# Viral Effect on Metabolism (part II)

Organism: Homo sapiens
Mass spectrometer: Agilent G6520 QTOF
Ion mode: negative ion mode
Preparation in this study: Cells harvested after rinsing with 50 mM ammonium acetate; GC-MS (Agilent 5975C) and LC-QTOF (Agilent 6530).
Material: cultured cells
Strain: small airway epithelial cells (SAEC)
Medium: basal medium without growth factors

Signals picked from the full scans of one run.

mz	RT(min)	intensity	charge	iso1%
490.287	12.82	1.9e3	-	-
225.074	12.82	1.7e3	-	-
619.334	12.82	1.2e3	-	-
446.263	12.83	2.2e3	-	-
610.356	12.83	1.2e3	-	-
699.429	12.83	1.2e3	1	46
530.304	12.85	1.7e3	-	-
650.416	12.85	1.3e3	-	-
519.298	12.85	1.3e3	-	-
349.193	12.85	1.2e3	-	-
1041.040	12.87	2.5e3	-	-
957.968	12.87	2.2e3	-	-
1034.989	12.87	2.1e3	-	-
337.231	12.87	1.9e3	-	-
195.037	12.87	1.7e3	-	-
540.316	12.87	1.7e3	-	-
504.281	12.87	1.5e3	-	-
997.013	12.87	1.5e3	-	-
545.298	12.87	1.4e3	-	-
325.185	12.87	1.4e3	-	-
383.120	12.87	1.4e3	-	-
664.349	12.87	1.3e3	-	-
311.170	12.87	1.2e3	-	-
1062.019	12.87	1.2e3	-	-
235.180	12.88	1.3e3	-	-
445.281	12.90	2.3e3	-	-
462.280	12.90	2.0e3	-	-
471.267	12.92	2.0e3	-	-
474.264	12.92	1.9e3	-	-
429.263	12.92	1.3e3	-	-
267.149	12.92	1.3e3	-	-
210.919	12.92	1.3e3	-	-
221.030	12.92	1.2e3	-	-
445.273	12.93	2.0e3	-	-
541.296	12.93	1.3e3	-	-
663.352	12.95	2.4e3	-	-
186.975	12.95	1.2e3	-	-
230.993	12.97	2.0e3	-	-
347.087	12.97	1.2e3	-	-
492.315	12.97	1.2e3	-	-
330.984	12.98	1.7e3	-	-
419.249	12.98	1.6e3	-	-
436.274	12.98	1.5e3	-	-
505.278	13.00	1.6e3	-	-
255.024	13.00	1.3e3	-	-
722.040	13.02	1.5e3	-	-
662.370	13.03	2.0e3	-	-
538.321	13.03	1.4e3	-	-
210.916	13.03	1.3e3	-	-
276.052	13.03	1.3e3	-	-
248.048	13.05	1.6e3	-	-
477.316	13.08	1.6e3	-	-
664.353	13.08	1.4e3	-	-
495.279	13.08	1.3e3	-	-
277.057	13.10	1.8e3	-	-
255.021	13.10	1.5e3	-	-
617.353	13.10	1.2e3	-	-
485.276	13.10	1.2e3	-	-
511.296	13.12	1.8e3	-	-
156.948	13.12	1.7e3	-	-
564.341	13.12	1.6e3	-	-
287.045	13.12	1.3e3	-	-
289.114	13.12	1.2e3	-	-
132.999	13.13	1.8e3	-	-
180.991	13.15	2.0e3	-	-
501.276	13.15	1.8e3	-	-
566.320	13.15	1.3e3	-	-
406.249	13.17	2.1e3	-	-
531.294	13.17	1.6e3	-	-
375.184	13.17	1.5e3	-	-
621.352	13.17	1.4e3	-	-
263.040	13.18	2.3e3	-	-
565.320	13.22	2.0e3	-	-
195.036	13.22	1.9e3	-	-
540.312	13.22	1.7e3	-	-
518.294	13.22	1.3e3	-	-
261.128	13.23	2.5e3	-	-
472.255	13.23	2.3e3	-	-
662.372	13.23	1.9e3	-	-
423.323	13.23	1.8e3	-	-
330.985	13.23	1.7e3	-	-
419.245	13.23	1.5e3	-	-
199.169	13.23	1.5e3	-	-
278.154	13.23	1.3e3	-	-
471.265	13.25	2.4e3	-	-
531.287	13.25	1.7e3	-	-
457.289	13.25	1.7e3	-	-
255.024	13.25	1.7e3	-	-
286.101	13.25	1.7e3	-	-
436.281	13.25	1.5e3	-	-
527.274	13.25	1.3e3	-	-
451.304	13.25	1.3e3	-	-
638.342	13.25	1.2e3	-	-
491.283	13.27	1.7e3	-	-
543.301	13.27	1.3e3	-	-
504.273	13.27	1.3e3	-	-
235.109	13.28	1.3e3	-	-
180.995	13.30	1.9e3	-	-
337.227	13.30	1.2e3	-	-
548.291	13.30	1.2e3	-	-
